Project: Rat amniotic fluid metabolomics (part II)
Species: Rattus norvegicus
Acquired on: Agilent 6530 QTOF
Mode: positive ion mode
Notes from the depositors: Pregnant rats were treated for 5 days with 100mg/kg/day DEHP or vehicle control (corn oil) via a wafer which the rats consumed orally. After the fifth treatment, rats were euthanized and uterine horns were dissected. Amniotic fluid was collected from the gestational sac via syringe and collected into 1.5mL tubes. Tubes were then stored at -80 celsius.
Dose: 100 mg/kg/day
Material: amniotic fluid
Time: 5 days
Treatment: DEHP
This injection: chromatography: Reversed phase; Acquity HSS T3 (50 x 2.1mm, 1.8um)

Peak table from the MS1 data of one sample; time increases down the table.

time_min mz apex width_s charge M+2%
24.99 858.586 2.7e3 13 1 -
24.99 884.533 2.5e3 7 1 80
24.99 807.561 1.8e3 5 2 -
25.00 912.525 4.4e3 6 1 73
25.00 433.764 4.3e3 5 2 -
25.00 740.556 3.9e3 6 1 -
25.00 986.515 3.0e3 6 1 36
25.00 434.763 2.8e3 5 - -
25.00 904.501 2.3e3 5 1 54
25.00 363.164 2.1e3 3 - -
25.01 506.361 8.0e3 8 1 -
25.01 829.573 5.1e3 5 2 -
25.01 489.758 4.3e3 5 2 -
25.01 361.167 3.8e3 5 - -
25.01 619.294 3.1e3 6 1 -
25.01 838.557 2.7e3 4 2 -
25.01 484.741 2.1e3 5 2 -
25.01 718.573 2.0e3 3 - -
25.01 818.577 1.9e3 10 - -
25.01 894.552 5.8e3 6 1 20
25.01 476.757 2.9e3 6 2 -
25.01 913.527 2.4e3 5 - -
25.01 426.774 2.0e3 9 2 -
25.01 158.999 1.9e3 4 - -
25.01 848.557 1.9e3 5 1 -
25.01 605.317 1.9e3 7 - -
25.01 903.527 1.8e3 6 - -
25.01 840.055 1.7e3 5 - -
25.02 343.194 1.7e3 12 - -
25.03 559.518 2.0e3 4 - -
25.04 820.582 4.1e3 8 2 -
25.04 426.280 2.1e3 7 - -
25.05 170.989 1.8e3 3 - -
25.05 276.944 1.7e3 27 - -
25.06 711.522 3.3e3 3 - -
25.06 818.074 2.3e3 9 - -
25.06 128.981 1.9e3 7 - -
25.06 888.529 1.8e3 10 - -
25.06 876.572 5.6e3 6 1 -
25.06 809.069 3.7e3 5 - -
25.06 421.765 2.3e3 5 - -
25.06 831.629 2.1e3 2 - -
25.06 464.754 1.9e3 4 - -
25.07 876.568 6.3e3 4 1 -
25.07 866.543 4.9e3 6 1 51
25.07 477.755 2.2e3 6 2 -
25.07 962.524 1.9e3 9 1 45
25.07 97.968 1.8e3 7 - -
25.07 805.580 1.7e3 5 1 -
25.08 870.553 3.0e3 7 1 30
25.09 142.031 2.1e3 15 - -
25.10 464.759 2.1e3 6 - -
25.11 127.980 5.5e3 9 - -
25.11 858.600 3.6e3 7 1 -
25.11 424.303 2.4e3 8 - -
25.12 304.947 2.4e3 17 - -
25.12 836.614 2.0e3 8 1 33
25.13 711.553 3.4e3 34 - -
25.13 923.712 2.8e3 21 1 -
25.13 883.762 2.7e3 23 - -
25.13 437.786 2.4e3 8 - -
25.14 272.946 3.5e3 10 - -
25.14 128.976 1.9e3 5 - -
25.14 202.998 1.9e3 37 - -
25.15 702.545 4.7e3 5 1 -
25.15 429.370 2.8e3 6 - -
25.15 305.014 2.6e3 7 - -
25.15 724.529 1.8e3 7 - -
25.16 742.572 7.3e3 6 1 -
25.16 370.751 5.5e3 6 2 -
25.16 804.621 2.2e3 5 1 -
25.16 395.757 7.6e3 5 2 -
25.16 752.559 5.4e3 6 1 17
25.16 539.407 3.1e3 8 1 -
25.16 170.991 2.1e3 10 - -
25.16 774.557 2.1e3 4 1 -
25.16 255.945 2.0e3 24 - -
25.17 720.592 6.5e3 6 1 22
25.17 379.773 5.8e3 6 2 -
25.17 151.036 1.8e3 43 - -
25.18 205.985 2.0e3 5 - -
25.18 744.587 1.9e3 8 1 -
25.18 171.101 1.7e3 6 - -
25.19 144.975 4.5e3 5 - -
25.19 128.979 2.1e3 14 - -
25.20 133.971 1.9e3 19 - -
25.21 210.009 1.7e3 31 - -
25.21 712.556 1.9e3 11 - -
25.22 931.770 2.0e3 110 - -
25.22 286.931 1.9e3 23 - -
25.23 304.944 2.3e3 5 - -
25.24 798.545 3.2e3 4 1 -
25.24 229.942 2.5e3 21 - -
25.24 479.405 1.8e3 5 1 -
25.25 185.110 5.3e3 65 - -
25.25 295.195 2.5e3 28 - -
25.26 127.980 5.8e3 6 - -
25.26 305.018 2.7e3 4 - -
25.26 563.466 8.0e3 5 1 11
25.26 255.945 1.8e3 18 - -
25.27 309.210 2.8e3 17 - -
25.27 318.948 2.3e3 15 - -
25.27 168.015 1.9e3 45 - -
25.28 323.230 1.6e3 5 - -
25.29 169.076 2.6e3 6 - -
25.30 158.996 2.5e3 28 - -
25.30 117.958 2.0e3 15 - -
25.31 182.970 4.1e3 35 - -
25.31 397.382 2.7e3 5 - -
25.31 142.032 2.1e3 5 - -
25.31 395.224 2.0e3 30 - -
25.31 713.581 3.8e3 12 1 21
25.31 100.962 2.1e3 46 - -
25.33 835.615 2.8e3 7 - -
25.33 778.576 2.2e3 23 1 -
25.33 201.011 1.8e3 29 - -
25.33 383.757 1.8e3 10 - -
25.33 728.559 1.7e3 7 1 -
25.34 399.296 8.1e3 6 2 -
25.34 781.620 6.9e3 5 1 23
25.34 144.978 4.5e3 36 - -
25.34 834.596 4.5e3 7 - -
25.34 836.612 2.6e3 8 - -
25.34 774.544 2.4e3 6 - -
25.34 718.620 1.8e3 4 1 -
25.35 759.637 8.5e3 7 1 15
25.35 816.580 1.8e3 7 - -
25.35 858.599 1.7e3 4 - -
25.36 395.758 7.2e3 6 2 -
25.36 156.987 2.8e3 7 - -
25.36 97.971 1.6e3 5 - -
25.36 395.755 8.5e3 5 2 -
25.36 752.559 7.6e3 6 1 18
25.36 830.648 5.4e3 4 1 -
25.36 425.784 3.6e3 11 2 -
25.36 813.615 2.1e3 6 1 -
25.36 590.545 2.1e3 4 1 -
25.36 775.551 1.9e3 6 - -
25.37 694.496 7.0e3 5 - -
25.37 812.615 3.7e3 9 1 -
25.37 755.354 2.2e3 6 - -
25.37 757.350 1.9e3 4 1 -
25.38 765.379 5.6e3 5 1 59
25.38 747.407 3.2e3 5 1 -
25.38 722.529 3.2e3 5 1 26
25.38 790.402 2.8e3 5 - -
25.38 701.411 2.7e3 4 1 -
25.38 168.016 1.8e3 9 - -
25.38 380.704 1.7e3 4 2 -
25.39 371.718 6.7e3 5 2 -
25.39 755.346 2.1e3 5 - -
25.40 479.406 1.8e3 6 - -
25.41 158.994 2.4e3 5 - -
25.41 305.016 2.7e3 7 - -
25.41 117.958 2.2e3 5 - -
25.44 713.582 3.1e3 7 1 -
25.45 318.946 2.1e3 16 1 -
25.45 142.031 1.9e3 11 - -
25.45 171.098 1.6e3 14 - -
25.46 785.606 5.2e3 6 - -
25.46 412.305 2.6e3 8 - -
25.46 270.935 2.0e3 7 - -
25.46 927.735 2.0e3 26 - -
25.46 786.626 1.9e3 8 - -
25.46 631.578 1.6e3 3 - -
25.47 409.267 1.8e3 13 - -
25.48 117.959 2.3e3 5 - -
25.49 318.950 2.1e3 4 - -
25.49 923.016 1.7e3 10 - -
25.50 395.224 2.0e3 68 - -
25.50 290.937 1.8e3 5 - -
25.51 161.971 2.4e3 49 - -
25.51 290.933 2.2e3 32 - -
25.51 408.765 2.9e3 22 - -
25.52 689.161 3.3e3 5 1 51
25.52 214.986 2.6e3 7 - -
25.52 684.199 2.2e3 6 - -
25.52 171.099 1.8e3 8 - -
25.52 851.706 1.7e3 25 1 -
25.53 426.285 1.9e3 8 - -
25.54 663.496 7.2e3 5 1 17
25.55 713.567 3.6e3 6 - -
25.55 412.301 1.8e3 2 - -
25.55 170.992 1.8e3 3 - -
25.56 167.064 5.9e3 19 - -
25.56 305.016 2.5e3 8 - -
25.56 295.192 2.5e3 11 - -
25.56 785.629 2.0e3 3 - -
25.56 286.930 1.8e3 22 - -
25.56 712.559 1.6e3 17 - -
25.56 272.947 4.1e3 107 - -
25.56 304.946 2.4e3 5 - -
25.56 718.604 2.3e3 4 - -
25.56 191.021 2.2e3 46 - -
25.56 133.968 2.2e3 8 - -
25.56 255.945 1.6e3 21 - -
25.57 323.227 2.0e3 12 - -
25.57 875.709 1.9e3 49 - -
25.58 417.782 3.1e3 5 - -
25.59 796.608 2.4e3 4 1 -
25.60 392.764 4.8e3 5 - -
25.60 746.576 3.6e3 6 1 20
25.60 857.748 2.6e3 71 - -
25.61 412.304 3.4e3 5 2 -
25.61 785.649 2.8e3 6 1 -
25.61 393.278 2.5e3 4 - -
25.61 818.604 2.1e3 7 1 -
25.62 128.976 2.0e3 5 - -
25.62 807.628 1.8e3 8 - -
25.63 229.943 2.8e3 16 - -
25.63 214.982 2.0e3 5 - -
25.63 872.573 1.7e3 6 - -
25.64 478.762 1.8e3 6 2 -
25.66 158.996 2.6e3 30 - -
25.66 860.612 2.0e3 9 1 -
25.66 182.971 3.5e3 4 - -
25.66 535.413 2.5e3 6 1 -
25.66 506.362 2.4e3 7 - -
25.66 170.990 1.9e3 6 - -
25.66 438.792 1.8e3 6 - -
25.67 328.235 1.9e3 5 - -
25.68 305.018 2.5e3 6 - -
25.68 168.015 1.9e3 17 - -
25.68 662.573 1.6e3 5 - -
25.69 318.949 2.2e3 9 - -
25.69 170.994 1.7e3 5 - -
25.70 270.937 2.2e3 14 - -
25.71 270.934 2.1e3 6 - -
25.71 128.979 2.1e3 10 - -
25.71 434.298 2.0e3 9 2 -
25.71 467.286 1.7e3 8 2 -
25.72 201.013 1.7e3 21 - -
25.72 879.751 1.7e3 6 - -
25.73 181.968 2.0e3 6 - -
25.74 973.725 4.9e3 67 - -
25.75 225.117 1.6e3 4 - -
25.76 725.549 2.7e3 16 1 -
25.76 304.259 2.3e3 6 - -
25.76 577.482 2.2e3 6 1 -
25.76 408.762 2.1e3 4 2 -
25.76 136.066 1.7e3 13 - -
25.77 318.952 2.3e3 10 - -
25.78 229.943 2.5e3 9 - -
25.78 316.234 2.3e3 4 2 -
25.79 316.236 2.1e3 7 2 -
25.80 908.783 1.6e3 8 - -
25.81 214.985 2.4e3 24 - -
25.81 178.950 2.3e3 29 - -
25.81 270.938 2.2e3 3 - -
25.81 229.938 2.3e3 4 - -
25.81 191.021 2.1e3 7 - -
25.82 182.970 4.1e3 20 - -
25.83 167.064 5.5e3 12 - -
25.83 92.967 2.8e3 331 - -
25.83 323.224 2.1e3 15 - -
25.83 370.355 1.7e3 35 - -
25.84 128.980 2.4e3 14 - -
25.85 711.561 2.2e3 9 - -
25.86 904.745 4.5e3 83 - -
25.86 974.728 3.7e3 64 - -
25.86 270.935 2.6e3 21 1 -
25.86 290.931 2.2e3 8 - -
25.87 925.725 8.3e3 65 1 -
25.87 205.988 2.1e3 89 - -
25.87 136.062 2.0e3 21 - -
25.90 146.957 3.0e3 54 - -
25.90 309.210 2.6e3 15 - -
25.90 86.960 1.8e3 52 - -
25.91 341.239 2.4e3 5 2 -
25.91 170.991 2.1e3 26 - -
25.91 142.032 1.8e3 7 - -
25.93 715.530 5.1e3 5 1 17
25.94 337.240 1.8e3 6 - -
25.94 204.888 1.7e3 18 - -
25.95 807.649 5.9e3 6 1 -
25.95 286.930 1.9e3 44 - -
25.96 411.809 2.0e3 7 2 -
25.96 144.976 4.1e3 4 - -
25.96 229.943 2.5e3 12 - -
25.96 323.229 1.8e3 7 - -
25.97 905.754 4.0e3 98 - -
25.97 603.498 2.0e3 5 1 -
25.97 669.558 1.8e3 40 1 -
25.99 587.549 3.3e3 5 1 -
25.99 100.962 1.9e3 124 - -
26.00 178.951 2.3e3 15 - -
26.01 329.241 2.4e3 5 2 -
26.01 616.564 6.0e3 6 1 -
26.01 144.979 4.6e3 22 - -
26.02 318.949 2.2e3 18 - -
26.04 158.998 2.8e3 7 - -
26.05 691.531 3.1e3 8 1 -
26.05 305.017 2.6e3 16 - -
26.05 619.496 2.2e3 5 - -
26.05 693.551 2.1e3 15 - -
26.05 239.148 1.7e3 6 - -
26.05 425.310 1.7e3 4 - -
26.06 384.767 2.3e3 8 - -
26.06 927.734 2.3e3 57 - -
26.06 424.816 2.4e3 6 - -
26.06 290.930 2.1e3 10 - -
26.06 161.972 2.0e3 52 - -
26.06 267.168 1.7e3 6 - -
26.07 810.671 1.8e3 5 - -
26.07 730.575 1.6e3 9 1 -
26.09 780.591 3.2e3 7 1 28
26.09 143.028 3.0e3 21 - -
26.10 409.773 4.4e3 6 2 -
26.10 337.239 1.8e3 11 - -
26.11 903.740 6.7e3 83 - -
26.11 906.758 2.5e3 102 - -
26.11 168.017 2.1e3 23 - -
26.11 210.009 1.9e3 77 - -
26.12 122.977 3.1e3 427 - -
26.12 923.013 1.9e3 61 - -
26.13 879.743 1.8e3 56 - -
26.14 182.970 3.8e3 18 - -
26.14 295.195 3.1e3 76 - -
26.14 426.319 2.1e3 9 2 -
26.14 142.030 1.9e3 8 - -
26.14 255.944 1.8e3 24 - -
26.15 665.513 6.1e3 7 - -
26.15 813.684 1.7e3 9 - -
26.16 171.100 1.9e3 21 - -
26.16 137.923 1.6e3 65 - -
26.16 144.065 3.2e3 4 - -
26.16 309.209 2.9e3 36 - -
26.17 117.957 2.8e3 60 - -
26.19 337.234 1.7e3 4 - -
26.21 270.933 2.8e3 19 - -
26.21 191.023 2.1e3 29 - -
26.22 229.938 2.4e3 4 - -
26.22 629.512 2.1e3 8 1 -
26.22 749.555 1.6e3 11 - -
26.23 144.979 4.5e3 90 - -
26.23 158.995 2.5e3 28 - -
26.24 128.981 2.3e3 6 - -
26.24 318.947 2.0e3 4 - -
26.25 673.587 3.2e3 108 - -
26.25 370.355 2.0e3 28 - -
26.26 304.261 2.8e3 34 - -
26.27 369.352 5.7e3 44 - -
26.28 270.937 2.3e3 5 - -
26.29 146.957 2.4e3 29 - -
26.29 136.064 1.8e3 5 - -
26.30 304.255 3.6e3 5 - -
26.30 155.128 2.4e3 188 - -
26.31 185.111 4.7e3 14 - -
26.31 323.229 2.3e3 16 - -
26.31 185.990 4.4e3 155 - -
26.31 336.223 3.0e3 87 - -
26.31 229.941 2.9e3 40 - -
26.32 143.029 3.0e3 10 - -
26.35 318.947 2.0e3 11 - -
26.35 191.020 1.9e3 4 - -
26.35 142.032 1.6e3 6 - -
26.36 151.035 1.6e3 17 - -
26.36 809.651 6.0e3 6 1 24
26.36 455.286 2.0e3 5 - -
26.36 741.545 1.7e3 9 1 -
26.37 642.532 3.1e3 8 - -
26.37 455.291 1.7e3 8 - -
26.40 171.098 1.6e3 12 - -
26.41 691.529 5.9e3 7 1 -
26.42 137.923 1.7e3 109 - -
26.43 182.968 3.4e3 4 - -
26.45 136.063 1.8e3 31 - -
26.47 435.807 1.8e3 7 - -
26.48 468.296 3.1e3 9 2 -
26.48 436.305 1.9e3 9 1 -
26.49 435.306 3.1e3 7 2 -
26.49 897.649 2.3e3 9 1 -
26.50 463.285 1.9e3 10 - -
26.50 168.016 1.9e3 15 - -
26.50 887.606 1.7e3 8 1 55
26.51 820.662 2.8e3 6 1 -
26.51 290.937 1.8e3 13 - -
26.53 323.227 2.0e3 5 - -
26.55 136.062 1.6e3 4 - -
26.56 229.938 2.3e3 7 - -
26.57 317.243 2.9e3 6 2 -
26.57 170.991 1.9e3 22 - -
26.57 214.985 2.7e3 69 - -
26.57 117.957 2.4e3 16 - -
26.57 270.937 2.4e3 5 - -
26.57 142.029 1.9e3 5 - -
26.57 304.950 1.9e3 6 - -
26.60 667.529 7.4e3 11 - -
26.60 178.950 2.7e3 128 - -
26.60 395.220 1.9e3 3 - -
26.60 929.754 1.7e3 34 - -
26.62 337.240 1.6e3 6 - -
26.62 185.111 4.9e3 37 - -
26.63 147.954 3.8e3 7 - -
26.64 229.941 2.6e3 7 - -
26.64 270.933 2.6e3 9 - -
26.65 156.986 3.9e3 176 - -
26.65 323.227 2.1e3 32 - -
26.65 267.166 1.7e3 5 - -
26.66 318.950 1.8e3 12 - -
